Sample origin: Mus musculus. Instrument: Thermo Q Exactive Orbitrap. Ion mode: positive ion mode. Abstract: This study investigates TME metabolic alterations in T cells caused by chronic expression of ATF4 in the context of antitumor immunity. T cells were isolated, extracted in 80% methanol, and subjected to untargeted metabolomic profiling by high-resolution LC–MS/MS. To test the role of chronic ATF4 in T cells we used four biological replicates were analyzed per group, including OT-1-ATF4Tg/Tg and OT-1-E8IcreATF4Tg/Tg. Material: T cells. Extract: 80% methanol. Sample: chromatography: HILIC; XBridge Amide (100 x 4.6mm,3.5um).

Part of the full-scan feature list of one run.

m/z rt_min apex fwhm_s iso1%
132.1018 6.22 7.9e7 150 -
171.1490 6.22 2.4e7 12 10
124.0869 6.22 1.9e6 66 6
122.0811 6.22 1.3e6 34 -
136.0616 6.22 8.1e5 49 -
116.0706 6.22 8.1e5 34 -
150.0582 6.44 2.4e6 32 -
166.0861 6.47 8.4e6 76 -
300.2773 6.47 3.1e6 7 35
114.0662 6.47 7.4e5 19 4
202.1800 6.56 5.4e6 14 11
150.0583 6.81 2.2e6 12 -
173.1284 6.81 1.1e6 52 -
713.0652 6.89 5.8e6 24 9
711.0682 6.89 5.0e6 24 9
717.0593 6.89 2.6e6 24 6
709.0712 6.89 2.5e6 24 11
177.0434 6.89 1.2e6 29 -
179.0405 6.89 1.2e6 29 -
130.0500 6.95 1.5e6 45 5
128.0707 6.98 8.6e5 118 -
84.0808 6.98 7.3e5 299 6
72.0808 7.09 1.1e6 10 -
116.0706 7.09 7.5e5 8 -
302.1956 7.12 1.9e6 15 14
86.0964 7.23 3.0e6 18 -
150.0582 7.23 2.4e6 45 -
150.1123 7.26 5.4e6 8 6
79.9897 7.26 2.3e6 17 -
146.1650 7.26 1.8e6 8 -
393.2852 7.26 8.7e5 17 20
83.0604 7.34 5.5e6 8 -
79.9897 7.37 2.8e6 10 -
232.1540 7.37 2.6e6 18 11
64.0159 7.37 1.2e6 42 -
434.3117 7.37 7.7e5 13 -
166.0861 7.40 9.2e6 183 -
146.1650 7.51 7.8e6 13 -
120.9662 7.51 9.9e5 24 -
434.3118 7.51 9.0e5 8 27
79.9897 7.54 2.8e6 7 -
132.1045 7.54 1.5e6 7 -
86.0963 7.60 2.9e6 7 -
116.0706 7.65 8.2e5 34 -
136.9400 7.68 1.8e6 71 2
120.9662 7.68 9.4e5 64 -
83.0604 7.74 5.7e6 10 -
86.0964 7.76 3.3e6 13 -
203.2228 7.79 9.3e5 27 -
259.2383 7.85 7.3e5 15 32
132.1018 7.90 8.6e7 336 0
158.1538 7.90 7.2e6 10 9
86.0964 7.90 3.2e6 18 -
255.2064 7.93 7.9e5 8 13
122.0964 7.96 1.2e6 12 8
218.1384 7.96 7.4e5 13 10
199.1803 7.99 5.1e6 8 10
185.1647 8.04 4.5e7 8 11
64.0159 8.04 1.4e6 29 -
74.0964 8.07 1.6e6 7 8
302.2433 8.07 1.4e6 8 16
83.0603 8.10 5.8e6 25 -
74.0964 8.13 2.9e6 7 5
150.0582 8.16 2.8e6 119 -
132.1051 8.16 1.3e6 8 -
176.1392 8.21 4.2e6 17 8
156.0420 8.24 7.8e5 17 5
118.0862 8.27 2.5e7 294 5
105.0423 8.27 1.3e6 102 -
86.0964 8.30 2.9e6 22 -
134.1173 8.30 2.6e6 10 6
173.1647 8.32 7.0e6 5 -
290.2433 8.35 7.8e5 10 14
173.1647 8.41 1.7e7 8 9
258.1697 8.44 1.0e6 12 14
198.2089 8.44 9.2e5 7 -
83.0604 8.46 5.2e6 10 -
185.1647 8.49 1.1e7 10 10
64.0159 8.49 1.6e6 28 -
128.0177 8.49 8.4e5 7 -
72.0808 8.55 1.3e6 171 -
146.1650 8.57 1.2e7 42 7
239.1057 8.57 9.1e6 10 7
277.0615 8.57 1.1e6 10 7
182.0810 8.57 7.7e5 20 9
204.1228 8.66 5.3e6 17 8
167.0484 8.66 3.3e6 22 4
81.0447 8.66 2.2e6 57 -
163.9777 8.66 2.2e6 23 -
147.1126 8.66 1.3e6 107 -
122.0811 8.66 9.9e5 128 -
126.0219 8.71 4.4e7 20 2
251.0363 8.71 2.4e6 18 4
143.0484 8.74 5.1e6 22 2
86.0964 8.74 3.1e6 25 -
148.0037 8.74 2.0e6 23 -
241.0849 8.74 8.5e5 12 7
83.0604 8.82 5.3e6 7 -
64.0159 8.82 1.4e6 23 -
116.0706 8.85 5.1e7 18 6
86.0964 8.85 3.0e6 10 -
70.0652 8.88 1.3e6 15 4
79.9897 8.96 2.4e6 17 -
229.1544 8.96 1.6e6 18 11
200.1755 8.99 4.5e6 13 9
83.0603 9.05 5.5e6 13 -
106.0862 9.05 3.2e6 5 -
120.9662 9.05 9.2e5 15 -
104.1070 9.08 4.3e6 7 -
64.0159 9.13 1.6e6 57 -
79.9897 9.16 2.6e6 18 -
86.0964 9.22 3.2e6 18 -
136.9400 9.22 1.4e6 45 -
120.9662 9.22 1.0e6 17 -
285.2168 9.22 1.0e6 18 14
106.0862 9.24 1.5e7 13 4
211.1650 9.24 3.3e6 13 7
90.0549 9.24 1.7e6 192 -
122.0811 9.36 1.1e6 17 -
104.1070 9.38 1.8e7 18 -
120.9662 9.44 9.3e5 13 -
83.0603 9.47 5.1e6 27 -
105.1103 9.47 9.5e5 12 -
132.1070 9.50 7.4e5 261 5
119.0896 9.58 9.7e5 30 -
90.0549 9.64 3.2e6 18 -
110.0270 9.69 3.3e6 20 3
81.0447 9.72 2.1e6 145 -
146.0810 9.72 9.5e5 203 -
60.0558 9.77 7.4e5 22 -
132.0773 9.80 1.3e7 18 4
132.0662 9.80 8.2e6 20 5
146.1650 9.80 6.0e6 60 -
90.0549 9.80 4.8e6 22 -
147.1126 9.80 1.4e6 55 -
122.0811 9.83 1.2e6 32 -
90.0913 9.83 9.3e5 23 4
123.0552 9.83 7.3e5 44 -
162.1123 9.89 7.8e6 10 -
162.1122 10.00 9.1e6 10 7
83.0603 10.03 5.1e6 38 -
151.1439 10.05 3.6e6 13 5
123.0552 10.08 7.2e5 8 -
76.0757 10.11 6.6e6 10 3
133.1051 10.11 5.6e6 330 -
86.0964 10.11 3.4e6 7 -
150.0582 10.11 2.3e6 132 -
120.0655 10.11 1.7e6 37 6
147.1126 10.11 1.4e6 17 -
119.0896 10.11 9.6e5 126 -
76.0393 10.14 7.8e5 8 -
76.0757 10.16 6.8e6 15 -
146.0923 10.16 4.5e6 17 5
90.0549 10.19 5.8e6 7 -
271.2012 10.19 1.8e6 13 13
72.0808 10.19 1.4e6 22 -
83.0603 10.22 4.8e6 5 -
129.0659 10.25 1.1e6 13 5
122.0811 10.33 1.3e6 40 -
76.0393 10.33 1.2e6 22 2
148.0602 10.36 2.3e7 10 -
90.0549 10.36 8.3e6 15 3
104.0705 10.36 2.4e6 12 -
116.0706 10.36 1.2e6 35 -
123.0552 10.36 7.2e5 22 -
308.0905 10.39 1.1e7 15 10
346.0462 10.39 8.4e5 17 10
130.0500 10.41 1.9e6 18 5
330.0723 10.41 9.4e5 17 12
166.0861 10.44 8.2e6 135 -
83.0603 10.44 5.2e6 25 -
86.0964 10.44 3.2e6 23 -
149.0637 10.44 1.4e6 15 15
104.0706 10.47 2.7e6 10 4
64.0159 10.52 1.3e6 25 -
125.0709 10.52 8.8e5 107 -
146.1651 10.55 5.4e6 12 -
116.0706 10.58 1.2e6 27 -
147.0763 10.58 1.2e6 20 -
106.0862 10.58 9.8e5 13 5
258.1099 10.61 5.2e6 23 9
106.0499 10.69 7.1e5 12 -
146.1650 10.72 5.6e6 10 -
560.0779 10.72 7.7e5 13 20
134.0446 10.75 1.3e6 18 4
257.1857 10.77 1.5e6 15 13
83.0604 10.80 4.8e6 12 -
146.1175 10.80 3.1e6 15 7
133.0606 10.83 1.1e7 18 5
86.0964 10.91 3.2e6 13 -
625.1138 10.91 1.1e6 15 19
216.0629 10.91 8.6e5 17 5
271.2013 10.91 8.1e5 17 15
608.0881 10.91 7.8e5 15 22
83.0603 11.00 4.8e6 47 -
79.9897 11.00 2.0e6 67 -
86.0964 11.03 3.0e6 10 -
64.0159 11.03 1.4e6 35 -
122.0812 11.03 1.2e6 7 -
116.0706 11.03 1.0e6 15 -
158.1650 11.03 1.0e6 102 8
176.1028 11.03 7.8e5 17 6
124.0869 11.05 1.4e6 139 -
138.9381 11.17 9.6e5 5 -
79.9897 11.25 1.0e7 7 -
146.1650 11.28 7.3e6 43 -
116.0706 11.28 9.7e5 59 -
86.0964 11.30 3.0e6 15 -
174.8863 11.33 1.5e6 12 -
212.8421 11.33 1.2e6 12 -
112.8957 11.33 1.1e6 18 -
136.9400 11.36 3.4e7 18 2
79.9897 11.36 1.3e7 8 3
234.9169 11.36 8.0e6 15 4
176.8752 11.36 4.1e6 17 1
94.9296 11.36 2.9e6 18 -
166.9506 11.36 2.2e6 17 3
332.8936 11.36 1.3e6 12 7
79.9897 11.42 1.3e7 22 3
86.0964 11.47 2.8e6 12 -
664.1151 11.47 9.3e5 13 26
218.9430 11.50 7.4e6 8 4
64.0159 11.50 6.0e6 5 -
160.9012 11.50 2.6e6 8 -
316.9196 11.50 1.1e6 8 7
120.9662 11.53 1.4e7 16 2
300.9458 11.53 3.6e6 8 6
150.9767 11.53 1.3e6 13 -
78.9557 11.53 1.2e6 10 -
123.0553 11.53 8.6e5 58 -
64.0159 11.55 2.2e7 5 -
105.0423 11.55 1.4e7 7 -
242.9616 11.55 1.3e6 16 -
382.9487 11.55 1.2e6 12 11
64.0159 11.61 4.3e7 7 -
202.9692 11.61 1.9e7 23 4
86.0964 11.61 2.7e6 69 -
62.9820 11.61 1.3e6 25 -
308.9332 11.61 1.2e6 23 -
284.9721 11.64 1.4e7 36 6
366.9749 11.64 6.2e6 39 10
133.1052 11.64 4.6e6 52 -
448.9781 11.64 3.0e6 41 14
105.9956 11.64 1.9e6 8 -
530.9815 11.64 1.6e6 52 -
173.1284 11.64 7.1e5 75 -
104.9923 11.72 1.0e8 13 -
64.0159 11.72 5.7e7 8 -
83.0604 11.75 4.0e6 11 -
176.0293 11.77 8.0e5 66 -
79.9897 11.80 3.6e6 18 -
162.9508 11.80 1.1e6 61 -
135.0028 11.83 8.1e6 77 -
165.0134 11.83 5.0e6 18 -
176.0658 11.83 3.1e6 77 -
186.9864 11.83 1.5e6 20 -
326.9568 11.83 1.1e6 64 -
612.9832 11.83 8.7e5 44 -
123.0552 11.83 7.3e5 8 -
146.0188 11.86 4.8e7 25 -
244.9538 11.86 2.0e6 64 5
64.0160 11.88 7.0e7 11 -
217.0059 11.88 3.6e6 75 -
64.0160 11.94 7.5e7 7 -
105.0423 11.94 3.8e7 25 -
104.9923 11.96 1.2e8 18 -
186.9871 11.96 1.8e6 34 -
299.0087 11.99 3.6e6 72 -
172.9796 11.99 8.9e5 74 -
64.0159 12.02 8.1e7 11 -
258.0689 12.02 1.4e6 74 -
228.0218 12.07 7.4e6 75 -
186.9921 12.07 4.1e6 31 -
408.9598 12.07 7.9e5 69 -
254.9828 12.10 1.6e6 70 8
187.0040 12.10 1.5e6 72 -
269.0136 12.10 1.0e6 43 -
244.0530 12.10 8.2e5 72 -
104.9959 12.10 7.4e5 38 -
186.9953 12.13 2.2e8 75 5
104.9923 12.13 1.4e8 20 2
146.0188 12.13 5.0e7 52 -
381.0117 12.13 1.7e6 69 -
62.9819 12.13 1.4e6 20 -
336.9854 12.13 8.7e5 64 -
64.0160 12.16 8.8e7 10 -
292.9594 12.16 1.3e7 74 6
268.9923 12.16 2.8e6 70 -
206.0400 12.16 9.1e5 72 -
64.0159 12.26 1.0e8 15 3
374.9622 12.29 6.7e6 70 -
186.9871 12.29 1.9e6 59 -
104.9883 12.29 1.1e6 25 -
62.9819 12.32 1.5e6 20 -
187.0051 12.35 1.4e6 10 -
104.9970 12.37 7.3e5 38 -
434.9836 12.40 2.3e6 72 -
186.9883 12.40 1.9e6 29 -
268.9865 12.40 1.8e6 67 -
162.0501 12.40 1.8e6 77 -
350.9832 12.43 7.7e5 59 -
268.9983 12.46 2.1e8 69 -
620.9706 12.46 4.2e6 64 -
456.9656 12.46 2.6e6 69 11
463.0147 12.46 1.1e6 67 -
597.5122 12.46 7.5e5 26 -
64.0160 12.48 1.1e8 15 -
485.9865 12.48 2.0e6 34 -
731.9943 12.48 1.6e6 34 -
351.0236 12.48 7.8e5 64 -
679.5137 12.48 7.6e5 34 -
165.0134 12.51 5.5e6 61 6
598.0137 12.51 4.1e6 54 25
784.9761 12.51 2.8e6 49 -
772.9953 12.51 1.2e6 29 -
579.9699 12.51 1.2e6 38 -
418.9885 12.51 7.3e5 66 -
351.0011 12.54 1.1e8 67 9
64.0160 12.54 1.0e8 7 -
538.9689 12.54 4.5e6 64 16
516.9867 12.54 4.2e6 67 14
649.9917 12.54 2.3e6 47 -
527.4899 12.54 1.7e6 38 -
844.0204 12.54 1.6e6 46 29
340.0715 12.54 1.1e6 70 -
813.9972 12.54 9.6e5 38 -
545.0182 12.54 8.5e5 54 -
661.9723 12.54 7.9e5 56 -
187.0451 12.54 7.5e5 75 -
526.9881 12.56 5.9e6 47 -
268.9833 12.56 1.5e6 69 -
638.5128 12.56 1.0e6 33 -
104.9923 12.59 1.3e8 30 -
64.0160 12.59 1.0e8 7 -
433.0043 12.59 7.0e7 61 11
105.0423 12.59 5.2e7 39 4
515.0076 12.59 4.3e7 54 13
597.0103 12.59 2.7e7 52 -
679.0119 12.59 1.7e7 52 18
270.0017 12.59 1.3e7 69 18
702.9732 12.59 3.7e6 54 17
608.9909 12.59 3.5e6 48 13
638.0111 12.59 3.3e6 29 -
598.9893 12.59 1.8e6 61 -
866.9788 12.59 1.6e6 52 22
802.0163 12.59 1.2e6 36 60
680.9905 12.59 1.0e6 62 -
66.3335 12.59 9.7e5 38 -
527.9754 12.59 8.5e5 49 32
854.9978 12.59 7.5e5 39 -
761.0145 12.62 1.1e7 46 17
843.0173 12.62 7.6e6 46 -
567.9890 12.62 4.7e6 49 -
690.9926 12.62 1.9e6 33 42
720.0137 12.62 1.8e6 28 16
556.0084 12.62 1.7e6 33 -
568.4908 12.62 1.6e6 34 -
650.4933 12.62 1.0e6 34 -
104.9961 12.62 8.3e5 48 -
720.5155 12.62 7.1e5 26 -
64.0160 12.65 1.0e8 7 -
147.0221 12.65 2.3e6 77 -
350.9787 12.65 7.7e5 64 -
105.0423 12.67 5.3e7 8 -
64.0177 12.67 8.9e5 15 -
64.0159 12.70 1.1e8 10 2
186.9884 12.70 1.6e6 12 -
517.0120 12.73 1.4e6 57 -
609.4917 12.73 1.0e6 52 -
66.3336 12.73 9.0e5 10 -
105.9956 12.76 2.8e6 23 -
226.9878 12.81 1.2e7 75 -
270.9775 12.81 4.3e6 77 -
518.9660 12.81 7.7e5 8 -
128.9535 12.84 2.0e7 82 1
250.9490 12.84 1.2e6 10 -
294.9384 12.84 1.0e6 8 -
64.0159 12.87 4.6e7 10 -
62.9819 12.87 2.5e6 13 -
106.9715 12.87 2.2e6 12 -
210.9565 12.87 1.4e6 10 -
144.9274 12.87 1.1e6 35 -
147.9980 12.87 9.2e5 17 -
272.9568 12.87 7.5e5 10 -
573.9485 12.89 7.4e5 20 -
203.2229 12.92 7.6e5 23 11
146.1651 12.95 9.3e6 10 -
122.0812 12.95 1.7e6 71 -
551.9675 12.95 1.2e6 20 -
83.0603 12.98 3.8e6 13 -
529.9848 12.98 2.1e6 23 -
64.0160 13.00 1.4e7 7 -
147.1127 13.03 1.7e6 28 -
146.1651 13.06 9.3e6 17 -
508.0026 13.06 2.9e6 25 12
123.0552 13.06 9.6e5 28 -
525.0293 13.06 8.8e5 25 12
188.1755 13.06 8.3e5 170 -
122.0812 13.09 2.0e6 18 -
64.0160 13.11 1.0e7 12 -
